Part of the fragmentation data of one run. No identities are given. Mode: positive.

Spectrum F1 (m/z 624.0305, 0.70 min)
-----
622.028(100)
540.004(23)
477.989(8)
393.967(6)
558.018(5)
624.034(5)
455.986(4)
541.009(4)
475.995(3)
413.979(3)
287.946(3)
267.942(3)
351.964(2)
331.953(2)
-----

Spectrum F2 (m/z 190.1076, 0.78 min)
-----
105.964(100)
149.953(22)
108.927(20)
126.935(18)
149.082(14)
167.965(14)
128.935(13)
107.963(13)
100.935(11)
91.052(9)
146.065(9)
154.948(8)
181.043(8)
131.963(8)
-----

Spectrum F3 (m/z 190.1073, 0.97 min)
-----
105.963(100)
126.939(47)
107.960(28)
149.953(21)
149.083(21)
167.965(19)
150.907(18)
98.940(17)
138.928(10)
88.950(10)
151.952(10)
160.072(10)
130.083(9)
92.082(9)
-----

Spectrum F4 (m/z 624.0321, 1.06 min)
-----
622.029(100)
540.007(11)
475.995(6)
477.991(5)
558.018(4)
413.977(4)
393.970(4)
455.988(3)
624.032(3)
331.954(2)
415.973(2)
287.946(2)
-----

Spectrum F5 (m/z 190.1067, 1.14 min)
-----
105.963(100)
149.953(54)
130.086(43)
107.957(21)
126.935(19)
98.944(18)
151.948(17)
139.980(14)
103.055(14)
110.099(14)
136.934(14)
110.028(13)
167.977(12)
178.918(12)
-----

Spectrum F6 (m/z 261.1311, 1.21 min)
-----
261.131(100)
161.102(11)
242.163(9)
191.875(9)
175.923(9)
190.114(9)
149.950(8)
154.083(8)
144.066(8)
222.010(8)
186.975(8)
194.885(8)
207.882(8)
174.915(8)
-----

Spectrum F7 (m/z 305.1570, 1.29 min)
-----
305.156(100)
95.058(22)
216.005(16)
204.130(15)
278.160(15)
264.995(14)
178.057(13)
129.977(13)
165.147(12)
167.984(12)
97.932(12)
88.067(12)
255.917(12)
100.074(12)
-----

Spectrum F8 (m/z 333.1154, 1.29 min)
-----
333.115(100)
275.111(42)
158.084(17)
331.217(13)
184.850(11)
213.093(10)
105.071(10)
105.971(10)
211.084(10)
119.014(10)
145.837(10)
139.970(10)
178.966(10)
110.073(9)
-----

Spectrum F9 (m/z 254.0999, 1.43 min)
-----
172.097(100)
173.099(18)
110.070(12)
120.079(8)
159.969(6)
157.103(6)
127.086(6)
176.990(6)
196.127(6)
113.072(5)
150.029(5)
167.914(5)
135.010(5)
201.077(5)
-----

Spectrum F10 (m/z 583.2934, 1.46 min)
-----
583.293(100)
525.289(8)
527.284(3)
172.097(3)
227.159(2)
335.711(2)
526.290(2)
345.148(2)
342.825(2)
497.227(2)
488.033(2)
581.286(2)
436.207(2)
450.673(2)
-----

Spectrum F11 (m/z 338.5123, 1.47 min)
-----
110.071(100)
244.165(52)
120.081(44)
130.085(34)
266.158(33)
258.141(30)
203.116(24)
168.114(20)
313.186(20)
248.884(18)
245.019(18)
240.124(17)
118.941(16)
271.071(15)
-----

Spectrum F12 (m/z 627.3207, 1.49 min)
-----
627.320(100)
110.072(23)
211.141(18)
570.302(14)
227.129(13)
172.097(12)
285.075(12)
214.046(12)
417.099(12)
221.097(11)
431.256(11)
487.348(11)
530.857(11)
583.915(11)
-----

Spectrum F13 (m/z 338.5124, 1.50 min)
-----
110.072(100)
244.164(78)
129.102(34)
271.069(33)
100.934(33)
217.134(33)
130.084(25)
248.150(25)
102.055(24)
147.111(22)
93.046(21)
125.075(21)
245.164(20)
245.027(19)
-----

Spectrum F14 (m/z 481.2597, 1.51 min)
-----
481.259(100)
172.097(11)
271.071(9)
211.139(8)
303.121(8)
254.100(7)
257.133(7)
201.070(7)
142.095(7)
111.057(6)
175.096(6)
383.306(6)
467.277(6)
315.057(6)
-----

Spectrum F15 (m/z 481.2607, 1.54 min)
-----
481.260(100)
195.113(12)
250.141(11)
110.070(10)
247.137(9)
325.731(9)
447.943(9)
172.095(8)
127.126(8)
280.965(8)
321.875(8)
415.473(8)
186.108(8)
157.996(8)
-----

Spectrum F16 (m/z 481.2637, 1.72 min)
-----
481.261(100)
186.113(17)
120.085(11)
195.091(10)
170.145(10)
347.727(9)
292.974(9)
110.072(8)
68.979(8)
365.956(8)
323.046(8)
188.997(8)
232.020(8)
290.979(8)
-----

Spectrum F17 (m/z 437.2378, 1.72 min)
-----
437.236(100)
241.033(24)
317.142(18)
172.097(17)
358.164(15)
223.094(15)
121.031(13)
126.093(13)
159.092(12)
237.125(12)
271.029(12)
305.036(12)
308.923(12)
334.881(12)
-----

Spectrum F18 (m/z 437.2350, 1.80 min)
-----
437.236(100)
172.096(26)
306.865(17)
319.198(16)
193.135(15)
300.006(15)
212.096(14)
285.928(14)
95.058(14)
192.112(14)
189.046(13)
210.034(13)
256.025(13)
291.141(13)
-----

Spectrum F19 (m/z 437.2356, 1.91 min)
-----
437.235(100)
386.227(12)
156.076(11)
139.973(11)
251.031(11)
131.974(10)
213.109(10)
299.899(10)
318.677(10)
251.198(10)
341.152(10)
363.927(10)
188.913(10)
327.973(10)
-----

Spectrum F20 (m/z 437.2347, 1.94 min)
-----
437.236(100)
249.107(15)
107.089(13)
384.307(13)
258.896(12)
217.060(12)
366.994(12)
106.086(11)
173.095(11)
120.085(11)
195.015(11)
176.990(11)
221.070(11)
346.856(11)
-----

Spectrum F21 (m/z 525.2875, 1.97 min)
-----
525.287(100)
225.087(8)
457.220(8)
110.075(7)
181.088(7)
319.049(7)
368.027(6)
129.101(6)
156.039(6)
222.085(6)
251.101(6)
393.184(6)
305.171(6)
325.834(6)
-----

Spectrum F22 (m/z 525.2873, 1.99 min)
-----
525.287(100)
296.258(11)
192.128(10)
210.123(10)
289.042(9)
421.842(9)
209.123(9)
261.110(9)
166.052(9)
175.038(9)
464.959(9)
264.950(9)
310.042(9)
419.722(9)
-----

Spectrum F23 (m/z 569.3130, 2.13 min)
-----
569.316(100)
305.974(14)
436.934(13)
211.087(12)
307.172(12)
181.099(11)
350.278(11)
177.059(11)
215.179(10)
282.981(10)
110.026(10)
294.106(10)
339.250(10)
140.069(10)
-----

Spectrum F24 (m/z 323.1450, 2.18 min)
-----
323.145(100)
251.124(17)
311.026(16)
153.989(11)
252.127(11)
275.171(11)
278.040(10)
309.035(10)
225.019(10)
199.148(10)
185.017(9)
158.054(9)
286.163(9)
125.068(9)
-----

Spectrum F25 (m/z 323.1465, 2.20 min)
-----
323.146(100)
251.124(43)
276.171(12)
321.200(11)
245.067(10)
203.926(9)
192.933(8)
158.076(8)
105.073(8)
161.092(8)
168.923(8)
187.103(8)
231.176(8)
233.111(7)
-----

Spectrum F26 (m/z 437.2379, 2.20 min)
-----
437.235(100)
153.869(9)
323.181(9)
277.815(9)
211.146(9)
159.093(9)
283.088(8)
159.115(8)
222.999(8)
341.237(8)
123.084(8)
236.031(8)
339.271(8)
298.846(8)
-----

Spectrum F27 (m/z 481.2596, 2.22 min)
-----
481.262(100)
265.176(18)
254.093(12)
211.763(11)
287.065(11)
144.073(11)
465.726(10)
266.937(10)
277.120(10)
463.280(10)
355.022(9)
178.007(9)
226.952(9)
172.095(9)
-----

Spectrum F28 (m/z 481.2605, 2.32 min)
-----
481.261(100)
254.097(18)
172.094(12)
186.106(10)
265.179(9)
106.065(8)
223.126(7)
303.227(7)
169.174(7)
255.120(7)
225.147(7)
90.973(7)
374.084(6)
326.987(6)
-----

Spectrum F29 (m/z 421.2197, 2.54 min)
-----
421.220(100)
349.201(17)
321.141(12)
267.139(10)
419.275(9)
234.072(9)
350.195(9)
419.320(8)
291.307(8)
287.183(8)
164.058(8)
173.011(8)
315.191(8)
167.035(7)
-----

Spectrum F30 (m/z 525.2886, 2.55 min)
-----
525.290(100)
172.096(8)
247.932(7)
158.076(6)
269.046(6)
109.109(6)
305.245(6)
329.144(6)
406.235(5)
178.100(5)
221.009(5)
231.089(5)
271.870(5)
439.893(5)
-----

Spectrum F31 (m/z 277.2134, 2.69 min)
-----
149.024(100)
121.027(20)
150.029(13)
172.097(8)
184.991(6)
121.066(6)
163.076(6)
163.132(5)
215.127(5)
145.106(5)
123.084(5)
119.090(5)
93.071(5)
160.085(5)
-----

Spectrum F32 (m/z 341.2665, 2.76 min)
-----
341.264(100)
107.048(11)
106.063(11)
249.220(11)
173.082(10)
201.091(10)
258.110(10)
284.300(10)
107.085(10)
177.165(10)
197.201(10)
130.830(9)
109.106(9)
140.147(9)
-----

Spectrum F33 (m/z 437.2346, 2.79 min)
-----
437.236(100)
153.122(11)
269.963(7)
389.307(7)
195.140(7)
425.283(7)
213.160(7)
189.159(7)
191.066(7)
333.185(7)
412.045(7)
283.202(7)
292.129(6)
170.010(6)
-----

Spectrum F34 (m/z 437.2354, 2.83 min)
-----
437.235(100)
295.120(7)
327.121(7)
198.089(6)
219.110(6)
357.194(6)
220.064(6)
149.028(6)
435.320(6)
184.889(6)
275.076(6)
377.055(6)
212.983(6)
287.139(5)
-----

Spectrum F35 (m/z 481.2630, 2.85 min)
-----
481.263(100)
172.093(9)
240.089(8)
263.203(7)
195.138(7)
226.246(7)
351.249(7)
478.433(7)
448.755(6)
221.088(6)
421.356(6)
254.111(6)
478.172(6)
130.156(6)
-----

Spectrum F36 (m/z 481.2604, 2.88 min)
-----
481.261(100)
133.084(7)
222.103(7)
478.303(7)
191.113(7)
173.053(6)
240.104(6)
316.265(6)
343.238(6)
400.808(6)
284.812(6)
180.143(6)
479.248(6)
254.104(6)
-----

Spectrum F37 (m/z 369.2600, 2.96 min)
-----
369.262(100)
184.888(27)
185.886(17)
249.164(15)
135.116(13)
284.806(11)
143.139(11)
141.931(10)
225.180(10)
295.222(10)
324.329(10)
267.106(9)
349.270(9)
123.124(9)
-----

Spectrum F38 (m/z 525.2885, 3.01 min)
-----
525.289(100)
184.892(30)
284.809(15)
346.800(14)
523.600(14)
255.037(13)
523.525(12)
162.905(11)
268.785(11)
359.056(10)
172.119(10)
189.019(9)
522.598(9)
190.907(9)
-----

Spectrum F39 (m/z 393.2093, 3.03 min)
-----
393.209(100)
391.276(15)
184.891(14)
160.183(11)
391.316(10)
250.150(9)
157.098(9)
278.177(9)
153.004(8)
345.794(8)
172.095(8)
284.813(8)
323.289(7)
324.126(7)
-----

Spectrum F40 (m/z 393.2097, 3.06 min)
-----
393.210(100)
184.890(29)
149.024(16)
254.244(13)
391.279(12)
174.111(10)
116.075(10)
339.070(10)
202.900(9)
270.270(8)
177.072(8)
319.788(7)
161.097(7)
261.124(7)
-----

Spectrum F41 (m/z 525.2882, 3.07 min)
-----
525.287(100)
184.894(32)
324.806(13)
523.280(13)
307.228(11)
252.878(10)
132.011(9)
99.914(8)
257.156(8)
320.864(8)
163.910(8)
478.807(7)
345.163(7)
60.974(7)
-----

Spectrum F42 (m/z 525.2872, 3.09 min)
-----
525.288(100)
184.888(11)
344.786(10)
240.086(8)
358.168(7)
95.084(7)
138.133(7)
523.469(7)
320.871(7)
372.779(7)
403.367(7)
203.036(6)
301.223(6)
450.724(6)
-----

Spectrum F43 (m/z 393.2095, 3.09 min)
-----
393.207(100)
172.097(23)
184.889(21)
199.028(12)
346.283(10)
186.123(10)
145.101(10)
164.919(10)
291.233(10)
148.119(9)
265.174(9)
182.896(9)
326.740(9)
187.078(9)
-----

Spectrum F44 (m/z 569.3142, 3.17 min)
-----
569.314(100)
184.888(22)
349.274(22)
168.141(15)
264.100(15)
239.175(14)
226.949(14)
550.342(13)
311.296(13)
567.321(13)
241.035(12)
280.932(12)
284.298(12)
347.782(12)
-----

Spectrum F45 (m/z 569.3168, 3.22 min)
-----
569.314(100)
226.951(21)
346.792(15)
567.304(15)
284.300(14)
437.234(13)
161.017(13)
184.891(12)
242.844(11)
520.798(10)
416.220(10)
186.889(9)
409.181(9)
526.297(8)
-----

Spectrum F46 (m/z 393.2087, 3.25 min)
-----
393.209(100)
184.887(35)
156.986(13)
123.120(12)
173.012(12)
174.987(11)
318.095(11)
346.790(11)
180.076(9)
181.055(9)
257.268(9)
350.260(9)
373.263(9)
155.040(9)
-----

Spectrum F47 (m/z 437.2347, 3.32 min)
-----
437.236(100)
184.889(24)
406.302(12)
196.991(11)
199.030(10)
309.098(10)
160.969(10)
338.887(9)
275.111(9)
230.065(9)
107.974(8)
192.026(8)
135.003(8)
202.902(8)
-----

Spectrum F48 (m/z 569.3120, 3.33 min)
-----
569.313(100)
370.035(14)
284.817(12)
451.940(12)
406.054(11)
495.863(11)
484.666(10)
252.140(10)
502.686(10)
254.106(10)
381.825(10)
249.267(10)
380.711(9)
567.304(9)
-----

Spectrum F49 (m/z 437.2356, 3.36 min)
-----
437.236(100)
331.176(10)
175.905(7)
311.865(7)
339.315(7)
173.011(6)
113.064(6)
158.083(6)
172.990(6)
418.245(6)
435.225(6)
127.995(6)
249.110(6)
213.113(6)
-----

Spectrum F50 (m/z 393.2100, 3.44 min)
-----
393.211(100)
197.047(12)
107.974(12)
183.033(12)
143.961(12)
141.026(11)
306.096(11)
143.001(11)
155.877(11)
153.022(11)
186.131(11)
234.994(11)
189.006(11)
262.832(11)
-----

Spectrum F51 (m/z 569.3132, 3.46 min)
-----
569.313(100)
398.924(13)
399.849(12)
447.413(11)
452.908(10)
90.990(10)
459.663(10)
401.429(9)
313.323(9)
244.010(9)
307.949(9)
366.944(9)
411.431(9)
207.060(9)
-----

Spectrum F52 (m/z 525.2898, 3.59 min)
-----
525.286(100)
246.132(9)
274.812(7)
336.148(7)
496.169(7)
274.953(7)
302.141(7)
186.106(6)
267.958(6)
217.274(6)
442.997(6)
301.105(6)
145.991(6)
134.994(6)
-----

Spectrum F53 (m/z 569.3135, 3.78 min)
-----
569.312(100)
338.972(16)
527.337(13)
489.048(12)
212.085(12)
362.087(12)
431.921(12)
407.735(11)
165.090(11)
181.142(11)
190.021(11)
373.297(11)
422.480(11)
294.882(11)
-----

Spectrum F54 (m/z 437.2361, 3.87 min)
-----
437.234(100)
318.797(16)
368.785(11)
213.012(11)
329.787(10)
115.149(10)
172.104(10)
233.133(10)
305.818(10)
236.123(10)
217.873(9)
260.087(9)
312.167(9)
187.043(9)
-----

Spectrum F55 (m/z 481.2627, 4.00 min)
-----
481.264(100)
315.070(14)
282.883(13)
264.872(10)
414.976(10)
354.831(9)
316.063(9)
204.875(9)
189.873(9)
393.121(9)
178.115(8)
220.964(8)
396.978(8)
419.677(8)
-----

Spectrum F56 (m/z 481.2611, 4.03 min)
-----
481.261(100)
414.984(16)
264.874(16)
254.098(14)
405.758(12)
246.859(11)
271.079(11)
341.248(10)
241.032(10)
99.892(10)
456.795(10)
320.321(10)
387.078(10)
415.242(10)
-----

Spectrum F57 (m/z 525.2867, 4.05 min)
-----
525.288(100)
170.952(15)
455.424(12)
178.997(12)
348.334(11)
86.059(11)
390.838(11)
512.357(11)
316.381(11)
471.855(11)
387.818(11)
125.001(10)
240.070(10)
232.938(10)
-----

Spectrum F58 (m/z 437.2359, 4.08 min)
-----
437.234(100)
266.912(18)
336.808(12)
329.158(11)
162.911(11)
208.114(11)
254.171(11)
325.275(10)
299.348(10)
374.426(10)
249.895(10)
379.854(10)
394.024(9)
160.991(9)
-----

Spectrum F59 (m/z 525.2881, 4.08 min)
-----
525.287(100)
162.128(9)
197.128(9)
475.658(9)
242.138(9)
451.213(8)
328.909(8)
414.987(8)
462.100(8)
419.832(8)
144.998(8)
355.172(8)
342.828(8)
337.174(7)
-----

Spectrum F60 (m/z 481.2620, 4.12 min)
-----
481.263(100)
232.927(20)
248.903(16)
326.107(13)
297.050(13)
404.847(12)
341.354(12)
314.672(11)
370.866(11)
385.852(11)
441.116(11)
312.880(11)
67.918(10)
222.127(10)
-----

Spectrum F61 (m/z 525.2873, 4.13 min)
-----
525.289(100)
197.128(17)
250.944(15)
432.855(15)
158.930(15)
174.103(15)
367.124(14)
160.122(14)
420.256(14)
518.731(14)
338.894(13)
420.398(13)
445.162(13)
188.874(13)
-----

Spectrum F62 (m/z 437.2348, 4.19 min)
-----
437.234(100)
361.275(26)
158.927(24)
174.904(21)
214.917(16)
242.866(16)
230.893(14)
130.045(13)
156.888(13)
330.400(13)
266.912(13)
155.119(12)
237.058(12)
137.076(12)
-----

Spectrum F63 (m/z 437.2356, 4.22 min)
-----
437.235(100)
232.927(36)
214.914(34)
140.916(21)
250.939(20)
297.155(19)
170.930(16)
174.898(16)
224.935(14)
321.215(13)
188.923(13)
343.823(12)
260.967(12)
181.129(12)
-----

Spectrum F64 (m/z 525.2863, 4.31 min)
-----
525.286(100)
232.931(29)
214.914(16)
110.071(15)
313.198(14)
459.123(13)
431.213(13)
426.251(12)
359.029(12)
480.670(12)
331.222(12)
399.782(12)
129.105(11)
380.924(11)
-----

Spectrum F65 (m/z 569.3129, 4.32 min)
-----
569.310(100)
214.925(22)
440.147(19)
436.294(16)
110.071(15)
261.840(15)
440.765(15)
445.766(15)
551.195(15)
232.896(14)
174.896(13)
267.168(13)
390.288(13)
521.509(13)
-----

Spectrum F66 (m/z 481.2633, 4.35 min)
-----
481.264(100)
220.904(19)
110.073(17)
236.820(16)
459.135(16)
437.807(14)
293.782(14)
392.924(13)
399.784(13)
244.094(13)
313.199(12)
218.090(12)
197.131(12)
412.819(11)
-----

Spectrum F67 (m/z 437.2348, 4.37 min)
-----
437.235(100)
399.015(16)
188.917(16)
95.965(14)
314.665(14)
171.131(13)
386.856(13)
130.102(12)
288.897(11)
344.786(11)
425.160(11)
185.129(11)
175.015(11)
110.069(11)
-----

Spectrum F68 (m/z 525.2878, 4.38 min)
-----
525.289(100)
365.248(16)
283.078(16)
233.221(15)
417.319(15)
241.020(15)
243.234(14)
320.133(14)
423.347(14)
385.129(14)
463.310(14)
416.219(14)
244.128(13)
500.757(13)
-----

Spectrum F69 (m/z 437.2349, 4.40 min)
-----
437.232(100)
232.928(19)
195.113(17)
330.353(15)
306.973(14)
386.810(14)
159.086(14)
130.066(14)
250.939(14)
320.830(13)
122.078(13)
377.078(13)
362.941(12)
135.098(12)
-----

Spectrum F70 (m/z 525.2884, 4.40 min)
-----
525.287(100)
129.104(22)
313.207(16)
265.053(13)
193.135(12)
447.774(12)
392.794(12)
161.868(12)
189.771(12)
354.367(12)
395.979(11)
110.072(11)
384.139(11)
402.792(11)
-----

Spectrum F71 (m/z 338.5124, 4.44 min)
-----
110.072(100)
244.167(41)
266.161(30)
217.136(25)
147.113(25)
253.063(24)
93.044(22)
227.013(21)
175.103(20)
270.058(20)
240.126(20)
122.096(19)
137.074(18)
195.018(18)
-----

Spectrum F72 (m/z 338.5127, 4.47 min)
-----
110.072(100)
130.085(42)
244.163(28)
271.073(27)
147.113(26)
217.135(25)
182.106(25)
184.969(20)
226.151(20)
129.103(20)
221.142(19)
227.016(19)
195.077(19)
138.067(18)
-----

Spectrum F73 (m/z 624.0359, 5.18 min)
-----
622.029(100)
540.005(14)
477.992(9)
624.034(4)
558.017(4)
413.977(4)
415.971(3)
541.011(3)
393.970(3)
455.990(2)
-----

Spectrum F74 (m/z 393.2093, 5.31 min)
-----
393.207(100)
285.086(18)
311.167(18)
327.162(15)
267.079(15)
348.193(12)
309.153(11)
329.177(11)
212.090(11)
325.150(11)
149.024(11)
151.083(9)
347.189(9)
328.884(9)
-----

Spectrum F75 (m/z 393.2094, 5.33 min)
-----
393.210(100)
329.175(13)
149.027(12)
347.184(11)
285.091(10)
130.085(7)
329.078(6)
267.942(6)
221.032(5)
314.838(5)
307.135(5)
227.018(5)
311.161(5)
113.947(5)
-----

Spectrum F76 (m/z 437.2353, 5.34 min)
-----
437.234(100)
198.120(9)
172.097(8)
253.142(6)
267.109(6)
126.987(6)
158.086(6)
187.003(6)
268.971(6)
205.935(6)
315.922(5)
167.091(5)
239.150(5)
384.849(5)
-----

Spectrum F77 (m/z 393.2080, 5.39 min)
-----
393.207(100)
285.085(31)
347.183(21)
329.175(18)
327.161(16)
311.165(16)
329.077(16)
181.088(15)
241.030(15)
153.034(15)
101.071(14)
309.149(14)
323.810(14)
240.122(14)
-----

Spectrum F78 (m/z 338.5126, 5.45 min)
-----
110.071(100)
147.113(45)
244.165(37)
130.085(27)
227.007(24)
231.122(24)
271.074(21)
165.075(19)
129.103(17)
266.158(17)
184.145(17)
195.073(17)
315.064(16)
269.060(15)
-----

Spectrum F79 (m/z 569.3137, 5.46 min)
-----
569.314(100)
110.070(7)
172.099(5)
172.126(5)
345.960(5)
408.939(4)
399.440(4)
430.876(4)
445.132(4)
141.082(4)
328.945(4)
505.117(4)
230.122(4)
516.948(4)
-----

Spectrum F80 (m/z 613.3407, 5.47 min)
-----
613.339(100)
611.320(12)
473.480(10)
317.375(9)
304.040(8)
352.838(8)
369.080(8)
308.961(8)
223.037(8)
382.878(7)
583.742(7)
160.087(7)
195.096(7)
473.519(7)
-----

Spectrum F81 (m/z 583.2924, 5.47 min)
-----
583.292(100)
525.290(27)
526.299(15)
498.487(14)
336.374(14)
390.956(14)
186.155(13)
319.848(13)
424.357(13)
541.267(12)
369.256(12)
341.013(12)
105.020(12)
463.798(12)
-----

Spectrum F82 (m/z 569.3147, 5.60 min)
-----
569.314(100)
460.776(19)
323.206(16)
357.104(16)
169.104(15)
360.104(15)
498.722(15)
339.191(15)
330.964(14)
419.881(14)
562.005(14)
173.870(14)
159.073(14)
336.874(14)
-----

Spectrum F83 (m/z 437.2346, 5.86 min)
-----
437.237(100)
195.079(12)
158.081(11)
259.049(11)
196.069(11)
252.055(11)
131.088(10)
279.082(10)
209.059(10)
239.055(10)
303.112(10)
110.074(10)
130.086(10)
229.165(10)
-----

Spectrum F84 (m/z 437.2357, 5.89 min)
-----
437.239(100)
164.927(16)
241.033(16)
215.138(16)
110.070(15)
352.215(14)
347.219(12)
303.216(12)
141.130(11)
434.229(11)
192.062(11)
259.091(11)
290.890(11)
144.993(11)
-----

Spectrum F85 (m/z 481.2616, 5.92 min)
-----
481.261(100)
172.098(17)
254.123(11)
289.072(10)
254.095(10)
254.967(10)
255.104(9)
263.135(9)
244.917(9)
354.891(9)
355.262(9)
329.079(9)
332.057(9)
367.177(9)
-----

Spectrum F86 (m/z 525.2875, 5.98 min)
-----
525.288(100)
172.097(17)
240.076(9)
52.004(8)
315.085(8)
112.108(8)
293.118(8)
305.055(8)
129.104(8)
267.044(7)
165.054(7)
353.159(7)
422.782(7)
302.974(7)
-----

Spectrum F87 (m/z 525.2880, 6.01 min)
-----
525.286(100)
249.116(11)
201.124(10)
360.096(9)
433.653(9)
296.255(9)
174.129(9)
235.076(8)
158.086(8)
117.057(7)
305.091(7)
315.040(7)
457.943(7)
402.337(7)
-----

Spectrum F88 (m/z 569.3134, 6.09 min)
-----
569.316(100)
550.747(13)
419.718(12)
443.151(12)
281.085(12)
212.082(11)
219.054(11)
171.108(11)
282.132(11)
127.990(11)
329.187(11)
383.964(11)
483.035(11)
320.162(11)
-----

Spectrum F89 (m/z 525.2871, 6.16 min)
-----
525.285(100)
211.144(13)
321.152(11)
238.133(10)
226.102(10)
158.079(9)
244.871(9)
405.025(9)
299.184(9)
293.167(9)
469.418(9)
173.103(9)
212.084(9)
223.135(9)
-----

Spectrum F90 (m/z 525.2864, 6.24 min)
-----
525.287(100)
329.164(11)
301.136(10)
333.133(9)
281.058(8)
95.091(7)
174.099(7)
283.181(7)
204.803(7)
279.268(7)
300.129(7)
172.095(7)
300.171(7)
388.809(7)
-----

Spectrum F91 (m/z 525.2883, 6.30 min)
-----
525.292(100)
249.109(20)
172.097(15)
225.087(11)
352.771(10)
309.209(10)
271.077(9)
301.136(9)
441.286(9)
211.110(9)
273.142(8)
184.980(8)
407.268(8)
212.088(8)
-----

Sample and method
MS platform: maXis
Run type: blank
Project: Cave Bacteria Metabolic Profiling
Keywords: Cave Bacteria
Accession: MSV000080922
